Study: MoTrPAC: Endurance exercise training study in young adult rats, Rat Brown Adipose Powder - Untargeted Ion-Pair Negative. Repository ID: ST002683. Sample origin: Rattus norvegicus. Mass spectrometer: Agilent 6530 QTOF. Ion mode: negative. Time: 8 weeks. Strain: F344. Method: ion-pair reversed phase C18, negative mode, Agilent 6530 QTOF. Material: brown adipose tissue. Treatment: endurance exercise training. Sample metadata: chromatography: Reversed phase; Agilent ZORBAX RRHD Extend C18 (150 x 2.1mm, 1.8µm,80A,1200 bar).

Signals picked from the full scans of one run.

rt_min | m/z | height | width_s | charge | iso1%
12.84 | 527.028 | 3.3e3 | 48 | - | -
12.84 | 475.027 | 2.6e3 | 20 | - | -
12.84 | 541.037 | 2.6e3 | 31 | - | -
12.84 | 439.018 | 2.4e3 | 23 | - | -
12.85 | 864.180 | 5.0e3 | 7 | 1 | 36
12.85 | 495.028 | 3.4e3 | 43 | - | -
12.85 | 441.015 | 2.9e3 | 13 | - | -
12.85 | 625.025 | 2.7e3 | 8 | - | -
12.85 | 461.026 | 2.4e3 | 7 | - | -
12.85 | 585.028 | 2.4e3 | 21 | - | -
12.85 | 425.340 | 2.4e3 | 8 | - | -
12.87 | 513.027 | 3.6e3 | 34 | - | -
12.87 | 143.108 | 2.5e3 | 4 | - | -
12.89 | 455.017 | 5.4e3 | 37 | - | -
12.89 | 637.028 | 2.9e3 | 7 | - | -
12.90 | 400.245 | 3.0e3 | 6 | - | -
12.90 | 449.014 | 2.5e3 | 17 | - | -
12.94 | 423.010 | 3.8e3 | 63 | - | -
12.94 | 493.029 | 3.0e3 | 26 | - | -
12.94 | 421.016 | 3.0e3 | 24 | - | -
12.94 | 629.035 | 2.6e3 | 18 | - | -
12.94 | 503.023 | 2.6e3 | 13 | - | -
12.94 | 475.021 | 2.5e3 | 8 | - | -
12.94 | 665.028 | 2.4e3 | 9 | - | -
12.95 | 459.019 | 2.7e3 | 32 | - | -
12.95 | 661.031 | 2.7e3 | 13 | - | -
12.95 | 477.024 | 2.5e3 | 7 | - | -
12.97 | 391.005 | 3.4e3 | 60 | - | -
12.97 | 525.031 | 3.4e3 | 47 | - | -
12.97 | 319.001 | 2.3e3 | 26 | - | -
12.99 | 487.019 | 4.7e3 | 59 | - | -
12.99 | 499.022 | 3.5e3 | 33 | - | -
12.99 | 683.041 | 2.7e3 | 20 | 1 | 63
13.00 | 558.328 | 8.5e3 | 5 | 1 | 32
13.00 | 559.026 | 3.6e3 | 9 | - | -
13.00 | 441.002 | 3.5e3 | 8 | - | -
13.00 | 623.033 | 3.2e3 | 24 | - | -
13.00 | 467.014 | 3.2e3 | 17 | 1 | 50
13.00 | 393.000 | 2.4e3 | 26 | - | -
13.02 | 428.277 | 4.1e3 | 6 | 1 | 25
13.02 | 585.034 | 3.0e3 | 8 | 1 | 58
13.02 | 435.014 | 2.7e3 | 61 | - | -
13.02 | 555.354 | 2.7e3 | 4 | - | -
13.02 | 717.036 | 2.4e3 | 19 | - | -
13.02 | 500.022 | 2.3e3 | 16 | - | -
13.04 | 589.034 | 2.9e3 | 13 | - | -
13.05 | 415.014 | 2.6e3 | 32 | - | -
13.07 | 401.339 | 4.6e3 | 6 | - | -
13.07 | 559.033 | 4.1e3 | 14 | - | -
13.07 | 545.028 | 4.1e3 | 48 | - | -
13.07 | 465.016 | 3.9e3 | 33 | - | -
13.07 | 485.016 | 3.8e3 | 70 | - | -
13.07 | 479.024 | 3.4e3 | 17 | - | -
13.07 | 351.005 | 2.4e3 | 34 | - | -
13.09 | 473.011 | 4.5e3 | 59 | - | -
13.09 | 501.027 | 3.7e3 | 33 | - | -
13.09 | 542.334 | 3.3e3 | 4 | - | -
13.09 | 343.260 | 3.2e3 | 7 | - | -
13.09 | 409.000 | 2.9e3 | 13 | - | -
13.09 | 767.037 | 2.8e3 | 15 | - | -
13.09 | 489.023 | 2.8e3 | 38 | - | -
13.10 | 143.108 | 7.8e3 | 6 | - | -
13.10 | 461.017 | 3.4e3 | 32 | - | -
13.10 | 332.183 | 3.3e3 | 4 | - | -
13.12 | 385.271 | 4.9e3 | 6 | 1 | 29
13.12 | 457.012 | 3.4e3 | 11 | - | -
13.12 | 447.015 | 3.4e3 | 18 | - | -
13.12 | 539.031 | 3.1e3 | 40 | - | -
13.14 | 251.096 | 9.8e3 | 5 | - | -
13.14 | 629.029 | 4.3e3 | 12 | - | -
13.14 | 561.031 | 4.1e3 | 34 | - | -
13.14 | 673.040 | 4.0e3 | 13 | - | -
13.14 | 543.030 | 3.9e3 | 38 | - | -
13.14 | 497.019 | 3.6e3 | 33 | - | -
13.14 | 553.032 | 3.3e3 | 31 | - | -
13.14 | 509.022 | 3.1e3 | 19 | - | -
13.14 | 493.021 | 3.0e3 | 19 | - | -
13.14 | 578.038 | 2.7e3 | 15 | - | -
13.15 | 533.030 | 4.8e3 | 31 | - | -
13.15 | 469.021 | 4.3e3 | 15 | - | -
13.15 | 363.006 | 2.8e3 | 49 | - | -
13.17 | 378.153 | 5.2e3 | 5 | - | -
13.17 | 503.018 | 3.6e3 | 15 | - | -
13.17 | 763.030 | 3.2e3 | 18 | - | -
13.17 | 421.008 | 2.7e3 | 33 | - | -
13.17 | 479.017 | 2.6e3 | 11 | - | -
13.19 | 537.020 | 5.3e3 | 57 | 1 | 49
13.19 | 513.016 | 3.9e3 | 37 | 1 | 54
13.19 | 375.179 | 3.7e3 | 4 | - | -
13.19 | 553.024 | 3.5e3 | 21 | - | -
13.19 | 558.329 | 3.3e3 | 4 | - | -
13.19 | 546.031 | 2.4e3 | 57 | - | -
13.19 | 556.022 | 2.4e3 | 7 | - | -
13.19 | 236.106 | 2.4e3 | 4 | - | -
13.20 | 511.024 | 3.5e3 | 47 | - | -
13.20 | 594.030 | 2.6e3 | 18 | - | -
13.20 | 381.001 | 2.6e3 | 29 | - | -
13.22 | 519.024 | 5.7e3 | 39 | - | -
13.22 | 505.015 | 4.8e3 | 59 | - | -
13.22 | 535.017 | 4.0e3 | 60 | 1 | 48
